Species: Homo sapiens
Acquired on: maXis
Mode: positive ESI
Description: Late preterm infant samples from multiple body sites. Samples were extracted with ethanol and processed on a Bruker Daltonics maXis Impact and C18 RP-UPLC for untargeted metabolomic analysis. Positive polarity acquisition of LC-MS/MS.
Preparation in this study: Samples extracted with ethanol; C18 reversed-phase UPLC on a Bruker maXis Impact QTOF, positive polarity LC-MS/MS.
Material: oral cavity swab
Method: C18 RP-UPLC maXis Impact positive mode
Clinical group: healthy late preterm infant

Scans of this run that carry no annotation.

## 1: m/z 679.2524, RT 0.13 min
337.1046 ... 50, 338.1074 ... 10, 365.1365 ... 100
366.1398 ... 25, 367.1441 ... 3

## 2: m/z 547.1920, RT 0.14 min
233.0784 ... 16, 234.0822 ... 2, 337.1050 ... 100
338.1087 ... 23, 339.1132 ... 4

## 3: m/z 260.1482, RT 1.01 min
107.0875 ... 5, 118.0471 ... 17, 125.0977 ... 9
127.0526 ... 14, 143.1084 ... 7, 144.0632 ... 17
151.0705 ... 10, 159.0346 ... 5, 162.0827 ... 14
171.0875 ... 100, 173.0507 ... 7, 180.0932 ... 50
181.0539 ... 5, 191.0590 ... 6, 199.0672 ... 23
217.0763 ... 52, 218.0785 ... 6, 235.0885 ... 7

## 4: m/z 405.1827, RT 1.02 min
105.0339 ... 3, 143.1075 ... 3, 149.0608 ... 2
181.0547 ... 8, 199.0654 ... 41, 200.0670 ... 3
217.0769 ... 100, 218.0804 ... 9, 227.0604 ... 7
235.0874 ... 29, 236.0887 ... 2, 245.0720 ... 83
246.0757 ... 6, 263.0820 ... 32, 264.0871 ... 3
323.1506 ... 2, 341.1620 ... 5

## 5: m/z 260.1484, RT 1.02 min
109.0441 ... 4, 118.0475 ... 22, 125.0971 ... 7
127.0532 ... 11, 143.1066 ... 5, 144.0631 ... 16
151.0717 ... 6, 159.0334 ... 4, 162.0825 ... 10
171.0875 ... 100, 173.0504 ... 4, 180.0926 ... 57
181.0555 ... 6, 191.0596 ... 5, 199.0665 ... 20
217.0767 ... 47, 218.0773 ... 4, 235.0876 ... 9

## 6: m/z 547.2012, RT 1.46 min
233.0812 ... 14, 337.1089 ... 100, 338.1125 ... 21
339.1149 ... 3, 365.1425 ... 2

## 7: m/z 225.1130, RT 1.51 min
105.0351 ... 28, 126.0575 ... 100, 127.0616 ... 7
149.0617 ... 21, 150.9854 ... 6, 151.1115 ... 6
197.0149 ... 5

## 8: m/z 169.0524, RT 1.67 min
68.9995 ... 9, 84.9613 ... 13, 98.0398 ... 6
105.0355 ... 5, 111.0100 ... 100, 112.0151 ... 5
124.0171 ... 9, 126.0333 ... 23, 141.0570 ... 47
154.0272 ... 4

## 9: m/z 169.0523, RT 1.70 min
68.9987 ... 13, 84.9613 ... 12, 85.0311 ... 4
109.0659 ... 4, 111.0091 ... 100, 111.0465 ... 5
126.0329 ... 28, 141.0559 ... 36, 142.0587 ... 5
153.0161 ... 4

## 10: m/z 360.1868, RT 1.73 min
105.0355 ... 57, 106.0401 ... 8, 149.0609 ... 6
163.0781 ... 100, 164.0820 ... 9, 171.0707 ... 4
181.0523 ... 14, 197.0164 ... 4, 215.0283 ... 4

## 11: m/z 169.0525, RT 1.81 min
68.9989 ... 18, 81.0353 ... 5, 84.9615 ... 4
85.0314 ... 4, 96.0242 ... 3, 98.0376 ... 3
102.9734 ... 2, 111.0096 ... 100, 111.0465 ... 3
112.0123 ... 7, 124.0175 ... 6, 126.0331 ... 34
127.0365 ... 4, 141.0578 ... 40, 142.0598 ... 4
154.0276 ... 3

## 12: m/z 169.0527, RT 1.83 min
68.9996 ... 11, 81.0355 ... 5, 84.9616 ... 6
85.0300 ... 4, 96.0219 ... 3, 109.0289 ... 2
111.0097 ... 100, 111.0477 ... 2, 112.0106 ... 2
124.0189 ... 7, 126.0335 ... 32, 127.0378 ... 3
141.0571 ... 31, 142.0620 ... 5

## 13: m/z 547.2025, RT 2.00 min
233.0826 ... 15, 234.0850 ... 2, 337.1108 ... 100
338.1141 ... 23, 339.1161 ... 2

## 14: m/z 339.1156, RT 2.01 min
105.0360 ... 44, 163.0788 ... 29, 197.0145 ... 8
215.0259 ... 8, 217.0420 ... 4, 285.0683 ... 4
337.1104 ... 100

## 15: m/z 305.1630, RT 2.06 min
105.0342 ... 3, 122.0405 ... 1, 123.0447 ... 1
137.0622 ... 25, 138.0655 ... 2, 149.0634 ... 1
179.0094 ... 2, 181.0695 ... 3, 215.0276 ... 2
215.0603 ... 1, 305.1630 ... 100

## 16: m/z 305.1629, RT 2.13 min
105.0367 ... 2, 107.0868 ... 1, 122.0385 ... 1
137.0622 ... 15, 138.0670 ... 1, 150.9880 ... 1
153.0735 ... 1, 182.0744 ... 1, 215.0284 ... 1
233.0748 ... 1, 241.0925 ... 1, 267.0544 ... 1
305.1626 ... 100

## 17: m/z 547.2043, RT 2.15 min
233.0822 ... 14, 337.1114 ... 100, 338.1151 ... 19
339.1217 ... 3

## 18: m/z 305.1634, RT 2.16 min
94.0447 ... 1, 105.0360 ... 2, 122.0392 ... 2
124.9970 ... 1, 137.0626 ... 19, 138.0654 ... 2
149.0627 ... 1, 179.0049 ... 1, 181.0626 ... 1
213.0952 ... 1, 215.0296 ... 1, 225.0950 ... 1
241.0924 ... 1, 247.0912 ... 1, 305.1630 ... 100

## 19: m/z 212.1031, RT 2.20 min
77.0422 ... 3, 84.9595 ... 4, 95.0521 ... 10
105.0360 ... 100, 105.0716 ... 3, 106.0398 ... 12
149.0625 ... 50, 150.0650 ... 7, 193.1351 ... 4

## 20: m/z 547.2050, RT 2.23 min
233.0837 ... 13, 337.1112 ... 100, 338.1152 ... 18
339.1163 ... 3

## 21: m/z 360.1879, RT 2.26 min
105.0356 ... 81, 163.0793 ... 100, 164.0819 ... 7
181.0521 ... 21, 182.0602 ... 4, 185.0887 ... 5
285.0764 ... 4

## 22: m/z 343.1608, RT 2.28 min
77.0406 ... 3, 105.0361 ... 97, 106.0376 ... 4
125.0602 ... 3, 149.0630 ... 6, 153.0578 ... 11
154.0663 ... 5, 163.0790 ... 100, 164.0815 ... 10
181.0527 ... 3, 182.0585 ... 2, 185.0844 ... 13
215.0266 ... 2

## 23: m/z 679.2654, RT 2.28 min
337.1120 ... 46, 338.1161 ... 13, 365.1426 ... 100
366.1458 ... 23, 367.1475 ... 2

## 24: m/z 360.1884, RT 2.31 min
105.0361 ... 76, 106.0379 ... 8, 140.0489 ... 5
153.0594 ... 9, 163.0792 ... 100, 164.0831 ... 6
171.0694 ... 4, 181.0542 ... 88, 182.0584 ... 5
199.0672 ... 4, 215.0277 ... 5

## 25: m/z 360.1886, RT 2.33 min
105.0361 ... 69, 140.0494 ... 5, 151.0367 ... 4
153.0572 ... 9, 163.0790 ... 98, 164.0822 ... 8
171.0672 ... 5, 181.0538 ... 100, 182.0595 ... 7
199.0674 ... 3, 215.0328 ... 5

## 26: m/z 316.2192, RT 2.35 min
81.0732 ... 2, 102.0940 ... 19, 105.0360 ... 42
106.0397 ... 3, 115.0411 ... 3, 123.1198 ... 6
128.1104 ... 2, 149.0632 ... 100, 150.0668 ... 10
259.1209 ... 2, 316.2209 ... 3

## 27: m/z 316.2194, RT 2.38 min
81.0727 ... 4, 84.0829 ... 2, 102.0939 ... 30
105.0363 ... 37, 106.0387 ... 3, 115.0414 ... 4
123.1197 ... 9, 128.1103 ... 4, 149.0634 ... 100
150.0669 ... 13, 259.1228 ... 3, 316.2185 ... 6

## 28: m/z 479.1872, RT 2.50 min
153.0587 ... 23, 167.0740 ... 52, 170.0609 ... 15
178.0666 ... 29, 182.0612 ... 11, 185.0854 ... 79
194.0623 ... 87, 195.0686 ... 16, 197.0865 ... 76
198.0890 ... 11, 209.0859 ... 100, 221.0863 ... 20
227.0959 ... 51, 251.0968 ... 30, 251.1307 ... 96
252.1344 ... 18, 263.0974 ... 34, 281.1079 ... 27

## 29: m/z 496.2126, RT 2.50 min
97.0317 ... 5, 115.0433 ... 5, 153.0582 ... 20
154.0664 ... 12, 167.0737 ... 4, 170.0615 ... 7
185.0856 ... 100, 186.0888 ... 12, 194.0615 ... 9
197.0854 ... 6, 209.0850 ... 15, 227.0985 ... 10
251.1315 ... 10, 259.0730 ... 5, 267.1272 ... 4
268.0785 ... 3, 281.1069 ... 5, 403.1016 ... 4

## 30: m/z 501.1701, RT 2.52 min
153.0589 ... 3, 154.0642 ... 2, 169.0493 ... 1
170.0624 ... 2, 185.0847 ... 18, 186.0866 ... 3
187.0920 ... 1, 219.0242 ... 2, 237.0330 ... 1
251.1317 ... 1, 259.0702 ... 2, 268.0780 ... 3
277.0811 ... 1, 301.0656 ... 1, 317.0938 ... 3
403.1031 ... 3, 445.1201 ... 1, 501.1698 ... 100

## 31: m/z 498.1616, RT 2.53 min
115.0423 ... 4, 153.0576 ... 16, 154.0648 ... 8
167.0753 ... 4, 170.0616 ... 6, 185.0855 ... 100
186.0886 ... 11, 194.0624 ... 4, 197.0864 ... 8
209.0839 ... 7, 227.0978 ... 8, 251.0987 ... 4
251.1338 ... 3, 259.0726 ... 4, 263.0990 ... 3
268.0780 ... 3, 281.1063 ... 3, 403.1018 ... 4

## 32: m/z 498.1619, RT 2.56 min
133.0524 ... 7, 153.0598 ... 20, 154.0656 ... 6
167.0760 ... 6, 179.0082 ... 4, 185.0854 ... 100
186.0892 ... 9, 194.0582 ... 5, 197.0872 ... 7
209.0825 ... 6, 251.1336 ... 5, 259.0728 ... 5
261.1136 ... 5, 283.1606 ... 5, 285.0724 ... 5
317.0878 ... 6, 337.1125 ... 10, 403.1098 ... 5

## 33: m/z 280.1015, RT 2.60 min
92.0522 ... 34, 93.0577 ... 3, 95.0638 ... 4
108.0474 ... 59, 109.0507 ... 4, 110.0628 ... 5
122.0746 ... 8, 123.0813 ... 4, 124.0903 ... 100
125.0761 ... 4, 125.0928 ... 9, 156.0158 ... 51
157.0190 ... 4, 186.0384 ... 13, 204.0493 ... 66
205.0519 ... 7, 206.0461 ... 3, 213.1191 ... 19

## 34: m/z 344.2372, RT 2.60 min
89.0623 ... 48, 90.0664 ... 5, 105.0364 ... 100
106.0386 ... 9, 133.0893 ... 47, 134.0930 ... 4
149.0622 ... 5, 163.0359 ... 3, 163.0797 ... 95
164.0842 ... 14, 177.1181 ... 14, 185.0857 ... 4
197.0182 ... 3, 215.0316 ... 4, 239.1555 ... 4
283.1840 ... 4, 327.2082 ... 7, 328.2206 ... 3

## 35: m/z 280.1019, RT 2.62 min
92.0523 ... 36, 93.0574 ... 4, 95.0629 ... 5
108.0475 ... 59, 109.0508 ... 5, 110.0629 ... 6
122.0746 ... 7, 123.0816 ... 4, 124.0904 ... 100
125.0759 ... 5, 125.0930 ... 8, 156.0159 ... 48
157.0182 ... 4, 186.0385 ... 13, 204.0493 ... 62
205.0512 ... 6, 213.1192 ... 20, 214.1228 ... 3

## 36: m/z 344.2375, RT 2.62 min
89.0625 ... 63, 90.0656 ... 4, 105.0367 ... 100
106.0395 ... 4, 107.0740 ... 4, 133.0904 ... 51
134.0931 ... 6, 135.0856 ... 2, 163.0803 ... 82
164.0840 ... 12, 177.1164 ... 13, 185.0842 ... 3
229.0789 ... 2, 239.1536 ... 3, 243.0653 ... 2
283.1777 ... 3, 327.2068 ... 4, 328.2198 ... 4

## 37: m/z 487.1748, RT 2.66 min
209.0837 ... 34, 210.0924 ... 4, 226.0317 ... 4
241.1439 ... 3, 243.0618 ... 3, 251.1286 ... 3
261.0729 ... 5, 279.1277 ... 2, 283.1572 ... 3
301.0801 ... 100, 302.0837 ... 15, 303.0784 ... 6

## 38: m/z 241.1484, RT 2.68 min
70.0659 ... 4, 77.0411 ... 4, 83.0383 ... 5
94.0678 ... 10, 105.0362 ... 34, 111.0345 ... 8
111.0870 ... 5, 121.1033 ... 4, 126.0581 ... 100
127.0600 ... 11, 137.1001 ... 4, 155.1108 ... 8
163.0793 ... 8, 164.0822 ... 4, 180.1453 ... 4
215.0278 ... 5, 217.0807 ... 6, 241.1474 ... 22

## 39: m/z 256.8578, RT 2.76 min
81.0737 ... 19, 84.0838 ... 26, 95.0507 ... 8
95.0879 ... 7, 99.0463 ... 15, 101.0263 ... 10
102.0940 ... 100, 103.0978 ... 7, 105.0365 ... 22
111.0864 ... 7, 123.1204 ... 35, 124.1229 ... 8
128.1103 ... 12, 137.0638 ... 9, 145.0537 ... 38
193.1454 ... 8, 197.0179 ... 6, 202.1146 ... 33

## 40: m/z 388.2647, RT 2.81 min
89.0629 ... 89, 105.0369 ... 4, 133.0893 ... 100
134.0916 ... 8, 135.1235 ... 3, 149.0630 ... 4
177.1173 ... 41, 178.1196 ... 5, 205.0950 ... 5
239.1530 ... 5, 245.0769 ... 4, 247.1022 ... 3
327.2127 ... 7, 371.2357 ... 13, 372.2445 ... 3

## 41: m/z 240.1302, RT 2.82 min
73.0330 ... 4, 95.0537 ... 8, 95.0875 ... 4
99.0480 ... 8, 105.0371 ... 49, 105.0742 ... 6
107.0881 ... 6, 109.0703 ... 6, 111.0340 ... 5
121.0698 ... 5, 123.0829 ... 7, 126.0580 ... 100
127.0643 ... 5, 149.1006 ... 4, 161.1000 ... 6
163.0818 ... 7, 215.0289 ... 5, 240.1300 ... 37

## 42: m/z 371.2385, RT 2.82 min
84.9618 ... 17, 87.0456 ... 6, 89.0633 ... 100
90.0672 ... 7, 105.0381 ... 11, 133.0701 ... 6
133.0905 ... 86, 134.0927 ... 7, 149.0641 ... 20
177.1150 ... 11, 181.0583 ... 7, 187.0333 ... 14
205.0405 ... 5, 227.0642 ... 19, 245.0758 ... 10
267.0559 ... 5, 285.0654 ... 9

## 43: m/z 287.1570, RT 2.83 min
103.0579 ... 7, 105.0349 ... 8, 107.0528 ... 28
133.0682 ... 7, 135.0854 ... 8, 145.0535 ... 5
147.0844 ... 5, 153.0574 ... 5, 163.0799 ... 19
167.0751 ... 100, 168.0796 ... 6, 180.0838 ... 6
193.0940 ... 6, 195.1062 ... 9, 197.0161 ... 8
202.1158 ... 6, 215.0308 ... 6, 217.0771 ... 6

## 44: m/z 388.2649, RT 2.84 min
87.0432 ... 3, 89.0320 ... 3, 89.0630 ... 100
95.0547 ... 3, 105.0373 ... 3, 107.0734 ... 6
123.0853 ... 3, 133.0899 ... 99, 135.0844 ... 4
149.0633 ... 4, 177.1161 ... 24, 195.1273 ... 3
197.0181 ... 3, 215.0276 ... 4, 233.0848 ... 3
285.0769 ... 3, 327.2137 ... 3, 371.2381 ... 13

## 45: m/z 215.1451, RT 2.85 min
71.0152 ... 9, 79.0570 ... 10, 81.0724 ... 7
83.0882 ... 9, 85.0433 ... 5, 95.0530 ... 6
95.0881 ... 26, 99.0467 ... 9, 105.0373 ... 7
109.1068 ... 10, 137.1016 ... 6, 151.0698 ... 5
154.1281 ... 15, 155.1122 ... 100, 156.1151 ... 6
179.0086 ... 6, 197.0187 ... 6, 215.1458 ... 22

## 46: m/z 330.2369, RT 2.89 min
81.0732 ... 2, 84.0840 ... 2, 105.0368 ... 26
115.0426 ... 3, 116.1105 ... 23, 123.1208 ... 9
149.0639 ... 100, 150.0666 ... 7, 215.0272 ... 2
330.2342 ... 3

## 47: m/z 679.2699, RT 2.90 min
337.1140 ... 48, 338.1163 ... 9, 339.1253 ... 2
365.1457 ... 100, 366.1496 ... 24, 367.1552 ... 4

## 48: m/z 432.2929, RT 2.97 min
87.0473 ... 5, 89.0627 ... 100, 90.0651 ... 4
105.0366 ... 3, 107.0708 ... 5, 131.0726 ... 2
133.0901 ... 96, 134.0938 ... 6, 177.1174 ... 38
178.1204 ... 3, 184.0808 ... 3, 221.1454 ... 4
231.0621 ... 4, 249.0730 ... 5, 327.2115 ... 3
371.2369 ... 5, 415.2639 ... 12, 416.2701 ... 2

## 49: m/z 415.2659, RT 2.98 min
87.0478 ... 6, 89.0631 ... 70, 102.0942 ... 6
115.0408 ... 4, 123.1207 ... 27, 133.0910 ... 54
145.0532 ... 27, 149.0630 ... 5, 159.0692 ... 11
162.0809 ... 6, 177.1173 ... 13, 202.1137 ... 100
203.1175 ... 9, 216.1276 ... 20, 228.1275 ... 6
231.0597 ... 7, 239.1331 ... 12, 249.0740 ... 7

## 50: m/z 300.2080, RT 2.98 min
81.0728 ... 9, 84.0835 ... 9, 99.0459 ... 9
102.0945 ... 50, 123.1204 ... 36, 145.0544 ... 26
159.0697 ... 13, 184.0212 ... 58, 186.0175 ... 14
193.1451 ... 10, 202.1138 ... 45, 212.0409 ... 9
216.1304 ... 12, 227.0650 ... 100, 228.0657 ... 9
229.0631 ... 27, 231.0604 ... 15, 249.0707 ... 10

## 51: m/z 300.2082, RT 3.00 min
102.0947 ... 8, 105.0360 ... 7, 123.1207 ... 5
145.0541 ... 4, 183.0387 ... 12, 184.0219 ... 59
185.0271 ... 7, 186.0179 ... 17, 202.1133 ... 11
212.0407 ... 11, 213.0500 ... 4, 214.0370 ... 4
216.1285 ... 4, 227.0653 ... 100, 228.0681 ... 8
229.0623 ... 25, 231.0601 ... 8, 249.0748 ... 4

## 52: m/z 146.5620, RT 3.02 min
77.0423 ... 24, 95.0524 ... 21, 105.0391 ... 100
124.9964 ... 6

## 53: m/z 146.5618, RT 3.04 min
77.0428 ... 23, 95.0522 ... 25, 99.0067 ... 5
105.0386 ... 100, 105.0754 ... 6

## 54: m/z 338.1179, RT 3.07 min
83.0544 ... 24, 95.0527 ... 24, 105.0357 ... 38
137.0625 ... 21, 181.0519 ... 24, 183.0759 ... 28
199.0718 ... 22, 215.0306 ... 46, 217.0826 ... 26
235.0911 ... 55, 338.1175 ... 100

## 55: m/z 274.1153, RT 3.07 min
79.0559 ... 7, 93.0730 ... 10, 95.0536 ... 15
103.0576 ... 100, 105.0377 ... 7, 105.0735 ... 6
107.0532 ... 51, 107.0892 ... 8, 126.0591 ... 97
127.0619 ... 10, 131.0544 ... 21, 135.0844 ... 6
149.0653 ... 8, 151.0756 ... 6, 153.0991 ... 7
215.0288 ... 8, 235.0898 ... 7, 274.1178 ... 41

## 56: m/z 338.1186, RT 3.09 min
105.0371 ... 67, 135.0832 ... 25, 197.0145 ... 24
336.2242 ... 29, 338.1199 ... 100

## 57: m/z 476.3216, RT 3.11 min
87.0471 ... 6, 89.0629 ... 93, 90.0647 ... 5
107.0741 ... 3, 133.0905 ... 100, 134.0937 ... 7
177.1185 ... 45, 216.1312 ... 10, 221.1449 ... 8
233.0867 ... 8, 261.1188 ... 4, 265.1518 ... 5
267.1654 ... 10, 371.2414 ... 4, 415.2716 ... 4
459.2901 ... 10, 460.2990 ... 4, 474.2506 ... 4

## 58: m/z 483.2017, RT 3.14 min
85.0318 ... 5, 97.0301 ... 5, 103.0435 ... 7
124.0417 ... 6, 175.0804 ... 11, 187.0801 ... 7
190.0698 ... 5, 205.0915 ... 26, 206.0960 ... 7
207.1082 ... 22, 208.1109 ... 7, 219.1099 ... 10
237.1175 ... 5, 239.0968 ... 6, 265.1472 ... 7
267.1653 ... 24, 303.1310 ... 8, 481.2753 ... 100

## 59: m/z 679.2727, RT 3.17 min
151.0456 ... 3, 181.0552 ... 2, 337.1145 ... 55
338.1194 ... 11, 365.1472 ... 100, 366.1502 ... 24
367.1526 ... 3

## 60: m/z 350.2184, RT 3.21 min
81.0728 ... 6, 84.0838 ... 7, 93.0345 ... 6
102.0925 ... 6, 105.0371 ... 11, 123.1208 ... 14
125.0624 ... 7, 143.0997 ... 16, 145.0543 ... 42
146.0591 ... 5, 149.0678 ... 7, 153.0604 ... 16
159.0697 ... 13, 197.0182 ... 8, 202.1144 ... 100
203.1137 ... 8, 215.0302 ... 6, 216.1310 ... 25

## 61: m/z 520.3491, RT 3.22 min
87.0480 ... 8, 89.0626 ... 95, 90.0653 ... 4
131.0745 ... 3, 133.0907 ... 100, 134.0940 ... 9
177.1186 ... 41, 178.1232 ... 7, 221.1446 ... 7
261.1177 ... 5, 265.1513 ... 6, 267.1627 ... 5
281.1433 ... 3, 283.1583 ... 5, 337.1165 ... 14
338.1174 ... 4, 503.3213 ... 17, 504.3306 ... 6

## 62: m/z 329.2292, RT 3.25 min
70.0670 ... 5, 95.0895 ... 18, 105.0376 ... 28
109.1049 ... 10, 112.0913 ... 6, 116.0751 ... 13
119.0894 ... 5, 130.1013 ... 8, 137.1014 ... 14
149.0648 ... 100, 150.0691 ... 6, 155.1122 ... 73
156.1145 ... 6, 158.0977 ... 17, 175.1250 ... 45
251.1861 ... 5, 270.1801 ... 6, 329.2300 ... 38

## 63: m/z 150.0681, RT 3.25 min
77.0422 ... 21, 95.0524 ... 32, 105.0382 ... 100
106.0422 ... 7, 150.0653 ... 4

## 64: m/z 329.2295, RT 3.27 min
70.0681 ... 6, 95.0884 ... 7, 105.0373 ... 27
109.1057 ... 4, 116.0739 ... 6, 119.0903 ... 5
130.1014 ... 5, 137.0637 ... 11, 137.1007 ... 11
149.0649 ... 100, 151.0808 ... 6, 155.1124 ... 58
156.1145 ... 6, 158.0981 ... 12, 175.1249 ... 23
195.0871 ... 5, 253.0955 ... 5, 329.2299 ... 23

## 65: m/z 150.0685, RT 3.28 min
77.0418 ... 23, 95.0533 ... 35, 96.0543 ... 4
105.0383 ... 100, 106.0409 ... 12, 131.0889 ... 3

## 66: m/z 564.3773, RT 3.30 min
87.0475 ... 6, 89.0629 ... 64, 131.0750 ... 5
133.0905 ... 100, 134.0937 ... 8, 175.1013 ... 4
177.1181 ... 41, 178.1224 ... 4, 181.0577 ... 4
221.1458 ... 8, 249.1194 ... 4, 265.1745 ... 4
323.1570 ... 5, 337.1163 ... 14, 365.1471 ... 4
547.3525 ... 17, 548.3558 ... 8, 564.3757 ... 5

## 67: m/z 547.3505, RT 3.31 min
89.0630 ... 39, 90.0659 ... 3, 133.0905 ... 56
151.0442 ... 4, 177.1182 ... 17, 181.0557 ... 4
217.1623 ... 18, 221.1460 ... 3, 233.0866 ... 10
265.1522 ... 5, 267.1691 ... 4, 293.1512 ... 3
307.1620 ... 7, 319.1156 ... 4, 337.1159 ... 100
338.1191 ... 22, 339.1186 ... 3, 545.2130 ... 5

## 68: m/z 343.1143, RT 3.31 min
77.0420 ... 4, 105.0375 ... 100, 106.0404 ... 8
130.1262 ... 5, 140.0523 ... 6, 153.0606 ... 6
155.0770 ... 4, 163.0813 ... 95, 164.0848 ... 10
171.0709 ... 3, 181.0553 ... 74, 182.0581 ... 6
183.0582 ... 3, 199.0640 ... 3, 215.0288 ... 3
225.1195 ... 6, 267.1630 ... 3, 341.2075 ... 7

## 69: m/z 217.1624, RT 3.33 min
74.0630 ... 13, 79.0574 ... 15, 81.0727 ... 19
82.0690 ... 15, 85.0431 ... 87, 91.0580 ... 14
97.0423 ... 19, 97.0678 ... 26, 105.0378 ... 25
107.0885 ... 23, 114.1316 ... 94, 124.1150 ... 26
125.1002 ... 13, 142.1275 ... 100, 157.1280 ... 86
181.1387 ... 13, 215.0307 ... 20, 217.1617 ... 18

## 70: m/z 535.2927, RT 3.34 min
109.1052 ... 27, 119.0889 ... 9, 135.1215 ... 41
151.1533 ... 12, 153.1350 ... 6, 175.1535 ... 21
181.0553 ... 7, 193.1655 ... 43, 211.1773 ... 100
212.1778 ... 11, 267.1637 ... 65, 268.1717 ... 11
289.1485 ... 15, 291.1298 ... 14, 293.1443 ... 18
295.1625 ... 7, 301.1440 ... 10, 337.1145 ... 14

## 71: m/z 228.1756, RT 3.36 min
71.0525 ... 26, 81.0742 ... 29, 91.0574 ... 21
93.0744 ... 43, 95.0890 ... 32, 97.0674 ... 38
99.0484 ... 24, 105.0376 ... 47, 105.0741 ... 31
107.0886 ... 47, 109.0685 ... 25, 109.1049 ... 100
123.0851 ... 63, 123.1217 ... 27, 133.1062 ... 44
149.1390 ... 30, 151.1175 ... 98, 215.0300 ... 22

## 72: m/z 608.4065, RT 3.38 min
87.0476 ... 5, 89.0631 ... 43, 131.0745 ... 6
133.0912 ... 85, 134.0951 ... 6, 175.1018 ... 3
177.1186 ... 38, 178.1234 ... 3, 221.1457 ... 9
265.1754 ... 3, 267.1666 ... 100, 268.1693 ... 13
301.1472 ... 3, 365.1483 ... 16, 366.1557 ... 6
591.3796 ... 19, 592.3793 ... 5, 608.4072 ... 7

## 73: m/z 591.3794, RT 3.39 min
87.0501 ... 4, 89.0633 ... 73, 107.0744 ... 5
117.0953 ... 4, 131.0748 ... 5, 133.0907 ... 100
134.0940 ... 4, 177.1191 ... 29, 221.1448 ... 4
267.1671 ... 21, 268.1750 ... 4, 275.0988 ... 9
275.1356 ... 4, 301.1428 ... 6, 337.1208 ... 11
346.1308 ... 8, 365.1497 ... 5, 591.3755 ... 4

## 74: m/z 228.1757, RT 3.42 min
81.0739 ... 20, 93.0737 ... 28, 95.0893 ... 28
97.0687 ... 31, 99.0482 ... 20, 105.0745 ... 33
107.0894 ... 31, 109.0688 ... 18, 109.1055 ... 69
119.0899 ... 19, 121.1054 ... 17, 123.0850 ... 74
123.1211 ... 17, 125.1013 ... 25, 133.1057 ... 50
135.0852 ... 16, 149.1377 ... 22, 151.1174 ... 100
